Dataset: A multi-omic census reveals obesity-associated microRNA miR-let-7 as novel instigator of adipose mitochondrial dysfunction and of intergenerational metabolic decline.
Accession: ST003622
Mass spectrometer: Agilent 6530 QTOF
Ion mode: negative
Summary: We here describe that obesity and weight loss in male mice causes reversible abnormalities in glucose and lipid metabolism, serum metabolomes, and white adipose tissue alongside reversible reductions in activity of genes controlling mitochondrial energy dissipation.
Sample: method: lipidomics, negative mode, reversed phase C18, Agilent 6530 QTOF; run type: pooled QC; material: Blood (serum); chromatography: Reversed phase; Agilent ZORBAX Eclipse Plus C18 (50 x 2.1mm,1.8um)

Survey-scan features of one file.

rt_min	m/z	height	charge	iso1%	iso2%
7.22	710.627	2.0e3	-	-	-
7.22	911.657	1.3e3	-	-	-
7.23	409.403	1.4e3	-	-	-
7.23	321.003	1.3e3	-	-	-
7.23	294.180	1.3e3	-	-	-
7.23	233.029	1.2e3	-	-	-
7.23	530.997	1.2e3	-	-	-
7.23	470.033	1.2e3	-	-	-
7.23	764.602	1.2e3	1	51	-
7.24	499.171	1.8e3	1	30	-
7.24	340.125	1.6e3	-	-	-
7.24	202.037	1.2e3	-	-	-
7.25	225.012	1.2e3	-	-	-
7.25	806.603	2.9e3	1	55	-
7.25	455.014	2.3e3	-	-	-
7.25	203.029	1.4e3	-	-	-
7.25	711.631	1.2e3	1	42	-
7.26	572.432	1.6e3	-	-	-
7.26	269.244	1.3e3	-	-	-
7.26	700.590	1.1e3	-	-	-
7.27	101.004	2.4e3	-	-	-
7.27	155.001	2.0e3	-	-	-
7.28	682.591	2.2e3	-	-	-
7.29	422.134	2.3e3	-	-	-
7.29	181.069	1.6e3	-	-	-
7.29	1038.715	1.5e3	-	-	-
7.29	657.567	1.3e3	-	-	-
7.29	664.590	1.3e3	1	54	-
7.30	878.671	1.5e3	-	-	-
7.30	1119.714	1.2e3	1	71	-
7.30	280.979	1.2e3	-	-	-
7.30	709.610	1.2e3	-	-	-
7.30	449.003	1.1e3	-	-	-
7.31	886.696	2.7e3	-	-	-
7.31	155.005	2.2e3	-	-	-
7.31	697.545	2.1e3	1	48	-
7.31	957.691	1.6e3	1	47	-
7.31	876.705	1.2e3	-	-	-
7.32	1037.712	2.3e3	-	-	-
7.32	277.184	1.9e3	-	-	-
7.32	179.058	1.8e3	-	-	-
7.32	101.019	1.5e3	-	-	-
7.32	287.993	1.2e3	-	-	-
7.33	864.661	1.8e3	-	-	-
7.33	942.686	1.5e3	1	60	-
7.33	362.982	1.5e3	-	-	-
7.33	269.246	1.3e3	-	-	-
7.33	866.666	1.2e3	-	-	-
7.33	160.061	1.1e3	-	-	-
7.34	217.121	2.3e3	-	-	-
7.34	888.707	1.7e3	1	53	-
7.34	887.698	1.7e3	-	-	-
7.34	916.708	1.4e3	1	76	-
7.34	253.036	1.3e3	-	-	-
7.34	288.030	1.2e3	-	-	-
7.34	447.033	1.2e3	-	-	-
7.35	864.668	2.3e3	1	46	-
7.35	423.143	1.7e3	-	-	-
7.35	970.714	1.4e3	-	-	-
7.35	365.031	1.1e3	-	-	-
7.36	181.071	1.4e3	-	-	-
7.37	401.135	1.6e3	-	-	-
7.37	297.084	1.3e3	-	-	-
7.37	403.008	1.3e3	-	-	-
7.37	202.031	1.2e3	-	-	-
7.38	374.995	1.9e3	-	-	-
7.38	223.140	1.9e3	-	-	-
7.38	530.464	1.5e3	-	-	-
7.39	335.035	1.5e3	-	-	-
7.39	101.000	1.9e3	-	-	-
7.39	656.886	1.3e3	-	-	-
7.40	358.999	1.9e3	-	-	-
7.40	737.591	1.5e3	1	62	-
7.40	305.164	1.2e3	-	-	-
7.40	417.037	1.1e3	-	-	-
7.41	708.608	2.3e3	1	43	-
7.41	197.963	1.6e3	-	-	-
7.41	401.133	1.2e3	-	-	-
7.41	447.028	1.1e3	-	-	-
7.42	965.998	1.5e3	-	-	-
7.42	423.136	1.3e3	-	-	-
7.42	737.597	1.2e3	1	75	-
7.43	657.568	2.3e3	-	-	-
7.43	782.627	1.8e3	-	-	-
7.43	253.033	1.4e3	-	-	-
7.44	159.076	1.4e3	-	-	-
7.44	202.034	1.3e3	-	-	-
7.44	321.002	1.4e3	-	-	-
7.45	219.006	1.6e3	-	-	-
7.46	798.594	1.5e3	1	71	-
7.47	728.633	2.9e3	-	-	-
7.48	682.581	2.7e3	1	60	-
7.48	138.021	1.6e3	-	-	-
7.49	684.611	1.7e3	-	-	-
7.49	840.611	1.2e3	-	-	-
7.49	707.598	3.2e3	-	-	-
7.49	723.564	3.2e3	-	-	-
7.49	101.002	2.1e3	-	-	-
7.49	283.033	1.9e3	-	-	-
7.49	729.640	1.4e3	-	-	-
7.49	487.302	1.1e3	-	-	-
7.50	421.158	1.9e3	-	-	-
7.50	311.170	1.3e3	-	-	-
7.50	636.591	1.2e3	-	-	-
7.50	423.147	1.2e3	-	-	-
7.51	195.086	1.4e3	-	-	-
7.51	734.625	1.3e3	1	68	-
7.51	288.018	1.2e3	-	-	-
7.51	157.084	1.2e3	-	-	-
7.52	644.592	3.1e3	1	43	-
7.52	365.032	1.2e3	-	-	-
7.52	808.645	1.1e3	-	-	-
7.53	203.027	1.3e3	-	-	-
7.54	217.122	2.4e3	-	-	-
7.54	652.595	1.3e3	-	-	-
7.54	720.579	1.7e3	1	47	-
7.54	221.000	1.5e3	-	-	-
7.55	784.662	1.7e3	1	49	33
7.55	651.604	1.6e3	-	-	-
7.55	645.579	1.3e3	-	-	-
7.56	824.608	1.9e3	1	69	-
7.56	606.581	1.7e3	-	-	-
7.57	754.652	2.1e3	1	54	-
7.57	710.628	1.7e3	1	51	-
7.57	225.016	1.4e3	-	-	-
7.57	202.031	1.2e3	-	-	-
7.57	401.138	1.2e3	-	-	-
7.58	101.000	2.1e3	-	-	-
7.58	723.589	1.5e3	-	-	-
7.59	423.142	1.2e3	-	-	-
7.60	669.588	2.4e3	-	-	-
7.60	520.911	2.1e3	-	-	-
7.60	792.865	1.8e3	-	-	-
7.60	656.881	1.3e3	-	-	-
7.60	447.029	1.2e3	-	-	-
7.60	240.095	1.1e3	-	-	-
7.61	423.420	2.1e3	-	-	-
7.61	746.593	1.8e3	-	-	-
7.61	233.029	1.5e3	-	-	-
7.62	670.577	2.0e3	-	-	-
7.62	696.609	1.5e3	-	-	-
7.63	808.627	1.9e3	1	62	-
7.63	269.087	1.3e3	-	-	-
7.63	288.011	1.1e3	-	-	-
7.63	632.596	1.6e3	1	47	-
7.63	747.593	1.4e3	-	-	-
7.63	234.977	1.3e3	-	-	-
7.64	856.686	2.9e3	1	46	-
7.64	930.724	2.5e3	1	65	39
7.64	892.685	2.1e3	1	60	-
7.64	695.602	1.8e3	-	-	-
7.64	869.662	1.4e3	-	-	-
7.64	810.985	1.3e3	-	-	-
7.64	367.004	1.2e3	-	-	-
7.65	337.230	1.5e3	-	-	-
7.65	321.003	1.4e3	-	-	-
7.65	873.016	1.3e3	-	-	-
7.65	155.029	1.1e3	-	-	-
7.67	101.019	1.2e3	-	-	-
7.69	984.744	3.2e3	1	64	-
7.69	358.996	1.8e3	-	-	-
7.69	695.003	1.4e3	-	-	-
7.69	499.174	1.3e3	-	-	-
7.70	203.027	1.8e3	-	-	-
7.70	225.016	1.3e3	-	-	-
7.70	423.147	1.3e3	-	-	-
7.71	499.169	1.3e3	-	-	-
7.72	195.087	1.1e3	-	-	-
7.73	960.741	2.3e3	1	75	35
7.73	202.033	1.2e3	-	-	-
7.73	234.976	1.2e3	-	-	-
7.75	423.140	1.6e3	-	-	-
7.75	287.994	1.2e3	-	-	-
7.76	822.642	1.5e3	1	52	-
7.76	796.631	1.4e3	1	55	-
7.76	772.660	1.4e3	-	-	-
7.76	138.022	1.3e3	-	-	-
7.76	873.021	1.1e3	-	-	-
7.77	668.606	2.3e3	1	48	-
7.77	744.626	1.8e3	-	-	-
7.77	746.615	1.4e3	-	-	-
7.77	375.177	1.3e3	-	-	-
7.77	417.034	1.3e3	-	-	-
7.77	430.154	1.1e3	-	-	-
7.78	309.175	2.4e3	-	-	-
7.78	337.230	1.5e3	-	-	-
7.78	403.005	1.5e3	-	-	-
7.78	195.082	1.3e3	-	-	-
7.78	709.650	3.3e3	-	-	-
7.78	745.630	1.4e3	-	-	-
7.78	440.998	1.2e3	-	-	-
7.79	715.623	3.0e3	-	-	-
7.79	689.605	2.5e3	-	-	-
7.79	690.601	2.3e3	1	49	-
7.79	744.633	1.6e3	-	-	-
7.79	288.028	1.3e3	-	-	-
7.80	832.623	1.2e3	1	70	-
7.81	742.646	1.9e3	-	-	-
7.81	367.358	1.4e3	-	-	-
7.81	134.047	1.2e3	-	-	-
7.82	1010.756	2.3e3	1	85	-
7.82	155.001	2.1e3	-	-	-
7.82	277.185	2.0e3	-	-	-
7.82	718.613	1.9e3	-	-	-
7.82	353.203	1.8e3	-	-	-
7.82	227.202	1.3e3	-	-	-
7.82	797.036	1.2e3	-	-	-
7.83	325.183	1.3e3	-	-	-
7.83	986.758	2.9e3	1	70	30
7.83	716.619	1.5e3	-	-	-
7.83	171.097	1.2e3	-	-	-
7.84	305.164	1.5e3	-	-	-
7.84	284.267	1.2e3	-	-	-
7.84	146.973	1.1e3	-	-	-
7.85	223.140	2.3e3	-	-	-
7.86	474.401	1.1e3	-	-	-
7.87	311.169	1.5e3	-	-	-
7.87	225.015	1.3e3	-	-	-
7.87	738.657	2.4e3	1	52	-
7.87	219.007	1.6e3	-	-	-
7.88	305.216	2.4e3	-	-	-
7.88	375.181	1.3e3	-	-	-
7.89	209.008	2.1e3	-	-	-
7.90	358.999	1.7e3	-	-	-
7.92	142.120	1.1e3	-	-	-
7.95	447.034	1.3e3	-	-	-
7.96	217.122	2.6e3	-	-	-
7.97	358.998	2.0e3	-	-	-
7.97	234.977	1.3e3	-	-	-
7.98	155.005	2.4e3	-	-	-
7.98	337.231	1.7e3	-	-	-
8.00	202.032	1.1e3	-	-	-
8.00	765.622	1.1e3	-	-	-
8.00	134.047	1.1e3	-	-	-
8.02	441.003	1.4e3	-	-	-
8.02	297.083	1.2e3	-	-	-
8.02	381.227	1.2e3	-	-	-
8.04	283.030	2.1e3	-	-	-
8.04	421.157	2.0e3	-	-	-
8.04	734.606	1.3e3	-	-	-
8.05	241.217	1.2e3	-	-	-
8.05	692.627	1.1e3	-	-	-
8.06	269.092	1.5e3	-	-	-
8.06	238.997	1.3e3	-	-	-
8.06	203.025	1.3e3	-	-	-
8.07	722.664	2.5e3	1	53	-
8.07	659.592	1.6e3	-	-	-
8.07	622.612	1.1e3	-	-	-
8.07	685.605	3.1e3	1	46	-
8.07	220.999	1.7e3	-	-	-
8.07	225.015	1.6e3	-	-	-
8.07	253.033	1.5e3	-	-	-
8.07	301.007	1.2e3	-	-	-
8.07	482.147	1.1e3	-	-	-
8.08	736.620	2.4e3	-	-	-
8.08	660.588	1.6e3	-	-	-
8.08	489.287	1.2e3	-	-	-
8.08	202.034	1.2e3	-	-	-
8.09	340.128	1.1e3	-	-	-
8.10	146.971	1.3e3	-	-	-
8.10	233.030	1.3e3	-	-	-
8.10	478.990	1.1e3	-	-	-
8.11	697.638	2.8e3	-	-	-
8.11	321.000	1.6e3	-	-	-
8.11	365.031	1.4e3	-	-	-
8.12	579.399	1.2e3	-	-	-
8.12	98.941	1.5e3	-	-	-
8.12	284.990	1.2e3	-	-	-
8.12	417.032	1.1e3	-	-	-
8.13	664.624	2.2e3	1	46	-
8.13	786.674	1.4e3	1	68	-
8.13	732.638	1.1e3	-	-	-
8.14	756.667	2.3e3	1	51	25
8.14	826.624	2.2e3	1	67	35
8.14	782.649	1.6e3	-	-	-
8.14	171.096	1.1e3	-	-	-
8.14	738.650	1.1e3	-	-	-
8.15	762.624	1.3e3	1	78	-
8.15	234.976	1.3e3	-	-	-
8.15	738.661	1.2e3	1	38	-
8.16	101.001	2.2e3	-	-	-
8.16	197.052	1.8e3	-	-	-
8.16	546.018	1.3e3	-	-	-
8.16	155.029	1.2e3	-	-	-
8.16	692.648	1.2e3	1	67	-
8.16	487.305	1.1e3	-	-	-
8.17	753.679	2.3e3	1	52	-
8.17	806.648	1.5e3	1	49	-
8.18	159.077	1.6e3	-	-	-
8.18	485.009	1.3e3	-	-	-
8.18	755.657	1.2e3	-	-	-
8.19	724.648	2.8e3	1	68	-
8.19	291.198	1.8e3	1	32	-
8.19	287.993	1.4e3	-	-	-
8.20	1014.787	1.9e3	-	-	-
8.20	181.070	1.1e3	-	-	-
8.21	988.774	3.3e3	1	62	-
8.21	421.157	1.8e3	-	-	-
8.21	219.008	1.4e3	-	-	-
8.21	171.099	1.3e3	-	-	-
8.21	297.084	1.6e3	-	-	-
8.21	202.031	1.2e3	-	-	-
8.22	234.976	1.2e3	-	-	-
8.23	720.647	1.3e3	-	-	-
8.23	1015.792	1.2e3	-	-	-
8.24	454.119	1.2e3	-	-	-
8.25	155.001	2.3e3	-	-	-
8.25	155.028	1.6e3	-	-	-
8.25	423.139	1.3e3	-	-	-
8.26	160.978	1.2e3	-	-	-
8.26	990.786	1.1e3	-	-	-
8.26	605.003	1.1e3	-	-	-
8.27	223.140	2.4e3	-	-	-
8.27	221.002	1.4e3	-	-	-
8.28	305.165	1.7e3	-	-	-
8.28	447.032	1.3e3	-	-	-
8.28	454.115	1.3e3	-	-	-
8.28	397.226	1.3e3	-	-	-
8.28	146.973	1.1e3	-	-	-
8.30	340.125	1.6e3	-	-	-
8.30	253.033	1.5e3	-	-	-
8.30	1038.791	1.5e3	-	-	-
8.30	130.947	1.4e3	-	-	-
8.30	401.137	1.2e3	-	-	-
8.31	341.109	1.8e3	-	-	-
8.31	202.034	1.3e3	-	-	-
8.31	608.992	1.3e3	-	-	-
8.31	440.995	1.2e3	-	-	-
8.31	241.218	1.1e3	-	-	-
8.31	195.087	1.1e3	-	-	-
8.33	375.178	1.1e3	-	-	-
8.33	227.200	1.1e3	-	-	-
8.34	736.680	3.1e3	-	-	-
8.34	181.072	1.4e3	-	-	-
8.34	382.132	1.1e3	-	-	-
8.35	217.122	2.7e3	-	-	-
8.35	477.466	1.3e3	-	-	-
8.35	423.134	1.3e3	-	-	-
8.35	301.009	1.1e3	-	-	-
8.36	197.050	2.2e3	-	-	-
8.36	297.085	1.3e3	-	-	-
8.36	240.097	1.3e3	-	-	-
8.37	737.683	1.9e3	-	-	-
8.37	824.659	1.4e3	-	-	-
8.37	227.204	1.2e3	-	-	-
8.39	155.001	2.0e3	-	-	-
8.39	712.654	1.9e3	-	-	-
8.39	672.605	1.7e3	1	58	-
8.39	365.032	1.5e3	-	-	-
8.39	746.644	1.2e3	-	-	-
8.40	101.000	2.1e3	-	-	-
8.40	794.650	1.5e3	-	-	-
8.40	750.627	1.2e3	-	-	-
8.40	523.003	1.1e3	-	-	-
8.40	160.061	1.1e3	-	-	-
8.41	697.653	2.9e3	1	30	-
8.41	423.137	1.4e3	-	-	-
8.41	403.119	1.2e3	-	-	-
8.41	441.000	1.7e3	-	-	-
8.41	155.028	1.4e3	-	-	-
8.42	740.674	3.3e3	1	60	-
8.42	520.969	1.1e3	-	-	-
8.42	743.652	1.1e3	-	-	-
8.43	680.649	2.4e3	1	57	-
8.43	678.637	1.4e3	-	-	-
8.43	489.284	1.4e3	-	-	-
8.43	499.171	1.4e3	-	-	-
8.43	867.007	1.3e3	-	-	-
8.43	417.033	1.3e3	-	-	-
8.44	716.633	1.5e3	1	50	45
8.45	710.021	1.4e3	-	-	-
8.45	766.691	1.3e3	1	73	-
8.45	365.025	1.3e3	-	-	-
8.45	423.142	1.3e3	-	-	-
8.46	197.048	1.7e3	-	-	-
8.46	282.254	1.7e3	-	-	-
8.46	337.232	1.4e3	-	-	-
8.47	288.017	1.3e3	-	-	-
8.48	307.029	1.1e3	-	-	-
8.49	739.665	2.8e3	-	-	-
8.50	684.977	1.3e3	-	-	-
8.50	478.991	1.1e3	-	-	-
8.51	219.006	1.6e3	-	-	-
8.51	297.083	1.4e3	-	-	-
8.51	303.001	1.2e3	-	-	-
8.52	305.215	2.2e3	-	-	-
8.52	745.002	1.2e3	-	-	-
8.52	687.004	1.2e3	-	-	-
8.52	155.028	1.2e3	-	-	-
8.54	101.019	1.5e3	-	-	-
8.54	202.036	1.2e3	-	-	-
8.54	284.991	1.1e3	-	-	-
8.55	253.032	1.6e3	-	-	-
8.57	269.092	1.2e3	-	-	-
8.57	826.996	1.1e3	-	-	-
8.58	489.277	1.6e3	-	-	-
8.58	438.974	1.1e3	-	-	-
8.59	440.996	1.4e3	-	-	-
8.59	397.226	1.3e3	-	-	-
8.59	744.986	1.1e3	-	-	-
